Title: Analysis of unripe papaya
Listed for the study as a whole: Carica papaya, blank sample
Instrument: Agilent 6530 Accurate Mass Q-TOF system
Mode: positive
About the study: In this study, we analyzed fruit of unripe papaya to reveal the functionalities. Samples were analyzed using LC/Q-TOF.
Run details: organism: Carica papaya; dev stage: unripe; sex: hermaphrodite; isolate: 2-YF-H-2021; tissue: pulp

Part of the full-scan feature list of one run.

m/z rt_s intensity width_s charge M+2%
155.151 2186 1.4e3 2 - -
452.317 2186 1.6e3 4 - -
663.451 2186 1.6e3 23 - -
291.193 2187 2.0e3 12 - -
172.099 2187 1.7e3 4 - -
279.157 2188 2.6e3 41 1 -
427.309 2188 1.4e3 3 - -
453.386 2188 1.3e3 1 - -
497.419 2189 1.8e3 5 - -
812.566 2189 1.4e3 6 - -
449.328 2190 1.5e3 5 - -
214.178 2190 2.2e3 2 - -
760.213 2190 2.1e3 11 - -
399.234 2190 1.9e3 21 1 -
193.146 2190 1.6e3 12 - -
229.197 2191 2.6e3 7 - -
101.071 2191 1.5e3 8 - -
431.378 2191 1.7e3 6 - -
486.387 2192 2.9e3 5 1 -
224.163 2192 1.7e3 4 - -
198.183 2192 4.2e3 6 - -
209.156 2192 4.0e3 7 - -
214.179 2192 2.5e3 6 - -
424.281 2192 2.0e3 6 - -
242.173 2192 1.8e3 6 - -
490.390 2192 1.3e3 3 - -
224.167 2192 1.3e3 3 - -
191.142 2192 2.7e3 6 - -
377.228 2193 2.2e3 6 - -
173.131 2193 2.1e3 7 - -
172.096 2193 1.8e3 4 - -
368.313 2193 1.5e3 7 - -
430.362 2193 1.6e3 6 - -
419.469 2194 1.5e3 2 - -
405.302 2194 1.4e3 2 - -
409.367 2194 2.4e3 6 - -
282.221 2195 3.1e3 3 - -
172.099 2197 1.6e3 4 - -
365.342 2197 1.8e3 8 - -
432.191 2198 4.1e3 6 1 47
638.603 2198 2.2e3 15 - -
924.263 2198 1.4e3 23 - -
347.312 2198 2.5e3 8 1 -
782.559 2198 1.3e3 3 - -
659.523 2199 2.1e3 23 - -
427.371 2200 2.6e3 22 - -
452.369 2200 2.4e3 2 - -
304.296 2200 1.3e3 8 - -
405.298 2201 1.4e3 3 - -
726.616 2201 1.3e3 2 - -
256.227 2201 1.7e3 6 - -
320.311 2201 1.6e3 4 - -
396.453 2202 3.8e3 15 1 -
628.373 2202 1.3e3 9 - -
254.210 2202 1.5e3 6 - -
291.193 2202 1.5e3 9 - -
346.293 2202 1.8e3 5 - -
272.222 2202 1.6e3 5 - -
493.378 2202 1.3e3 5 - -
477.365 2203 1.3e3 19 1 -
112.086 2203 1.8e3 71 - -
664.459 2203 1.5e3 6 - -
417.346 2204 3.0e3 4 - -
172.096 2204 2.2e3 9 - -
419.469 2204 1.8e3 2 - -
122.095 2204 1.3e3 31 - -
403.228 2204 1.4e3 2 - -
684.554 2204 1.4e3 6 - -
493.382 2206 1.3e3 5 - -
230.246 2206 1.4e3 5 - -
449.328 2207 1.3e3 7 - -
130.050 2207 1.3e3 7 - -
408.359 2208 1.6e3 9 - -
211.168 2208 1.7e3 6 - -
163.133 2208 2.9e3 16 - -
418.365 2209 2.1e3 8 - -
175.145 2209 1.8e3 7 - -
224.167 2209 1.3e3 7 - -
173.130 2209 1.6e3 7 - -
191.143 2209 2.1e3 4 - -
181.157 2209 1.8e3 7 - -
771.639 2209 3.8e3 5 1 -
209.157 2209 3.2e3 7 - -
431.378 2209 2.7e3 5 - -
101.070 2209 1.6e3 8 - -
430.362 2209 1.6e3 4 - -
230.244 2210 1.4e3 17 - -
424.280 2210 2.2e3 8 - -
214.178 2210 2.0e3 7 - -
115.085 2210 2.0e3 46 - -
163.139 2210 3.0e3 2 1 -
486.388 2210 2.4e3 10 - -
368.315 2210 1.4e3 5 - -
193.154 2211 2.3e3 7 - -
408.305 2211 2.0e3 7 - -
59.060 2211 2.9e3 22 - -
430.365 2211 1.6e3 7 - -
296.292 2211 1.5e3 5 - -
239.126 2211 3.8e3 2 - -
436.347 2211 1.3e3 7 - -
191.140 2212 2.5e3 4 - -
453.373 2212 3.2e3 13 - -
556.419 2213 1.3e3 4 1 -
427.365 2213 2.8e3 1 - -
193.150 2214 1.7e3 2 - -
493.389 2214 1.3e3 5 1 -
279.159 2214 2.0e3 4 - -
303.287 2215 1.6e3 6 - -
627.497 2215 1.3e3 16 - -
484.382 2215 1.3e3 16 - -
435.342 2215 3.3e3 19 - -
163.132 2215 2.4e3 12 - -
486.395 2215 1.3e3 2 - -
516.424 2217 1.6e3 8 1 -
436.351 2218 1.3e3 5 - -
399.235 2219 1.5e3 3 - -
722.513 2219 1.3e3 9 - -
421.320 2219 2.4e3 23 - -
830.664 2219 3.5e3 32 - -
629.434 2219 1.4e3 2 - -
836.578 2219 1.3e3 3 - -
668.610 2219 1.3e3 24 - -
403.231 2220 1.4e3 15 - -
762.586 2220 1.9e3 9 - -
831.668 2220 2.1e3 26 1 -
179.069 2221 2.5e3 12 - -
784.583 2221 2.3e3 17 - -
786.593 2221 1.5e3 17 - -
291.194 2221 2.1e3 14 - -
626.494 2222 2.9e3 36 - -
417.355 2222 1.5e3 6 - -
798.639 2222 3.2e3 27 - -
489.394 2222 2.5e3 27 - -
392.287 2222 2.6e3 71 1 -
780.630 2222 1.9e3 29 - -
759.567 2222 1.6e3 11 - -
593.272 2223 3.2e3 6 1 -
628.375 2223 2.1e3 14 - -
516.420 2223 1.4e3 14 - -
627.496 2223 1.3e3 17 - -
782.575 2223 1.9e3 8 1 -
399.235 2223 1.5e3 12 - -
781.630 2223 1.3e3 29 - -
130.050 2224 2.0e3 46 - -
650.446 2224 1.3e3 6 - -
698.585 2224 1.8e3 23 1 -
435.344 2224 1.4e3 4 - -
427.373 2225 3.3e3 38 - -
275.162 2225 1.4e3 11 - -
714.579 2225 1.4e3 27 1 -
818.652 2225 2.0e3 8 - -
712.600 2225 1.8e3 21 - -
799.641 2225 1.6e3 22 - -
172.097 2226 2.4e3 18 - -
229.196 2227 1.7e3 5 - -
838.633 2227 1.4e3 4 - -
435.338 2227 1.4e3 4 - -
417.358 2228 1.5e3 5 - -
338.339 2228 1.6e3 17 - -
785.586 2228 1.4e3 16 - -
782.559 2229 1.3e3 3 - -
384.343 2231 2.5e3 12 1 -
836.568 2231 1.6e3 21 - -
449.335 2231 1.6e3 5 - -
628.371 2231 1.5e3 4 - -
447.344 2231 1.3e3 17 - -
854.609 2231 1.3e3 11 - -
279.158 2232 2.3e3 13 - -
427.308 2232 1.4e3 2 - -
433.329 2233 1.9e3 37 - -
172.102 2233 1.8e3 3 - -
452.366 2234 1.9e3 5 - -
518.406 2235 1.5e3 5 - -
444.387 2235 2.7e3 2 - -
694.493 2236 2.3e3 12 - -
449.330 2236 1.5e3 6 - -
784.584 2236 1.4e3 4 - -
115.085 2237 2.5e3 10 - -
698.582 2237 1.4e3 3 - -
654.598 2237 3.9e3 30 - -
172.098 2238 1.9e3 7 - -
239.127 2238 4.4e3 47 - -
460.360 2240 1.5e3 6 1 -
698.573 2240 1.4e3 2 - -
655.600 2240 2.0e3 21 - -
696.522 2241 2.0e3 8 - -
698.585 2241 1.8e3 8 1 -
838.631 2241 2.0e3 27 - -
616.463 2242 1.3e3 8 - -
172.097 2243 2.0e3 24 - -
179.069 2243 1.6e3 12 - -
681.480 2243 1.5e3 12 - -
758.568 2243 1.7e3 29 - -
628.374 2243 1.6e3 17 - -
818.656 2243 3.1e3 28 - -
652.493 2244 2.0e3 7 - -
452.357 2244 1.6e3 4 - -
652.498 2244 2.2e3 3 - -
854.608 2244 1.9e3 19 - -
784.591 2244 1.5e3 10 1 -
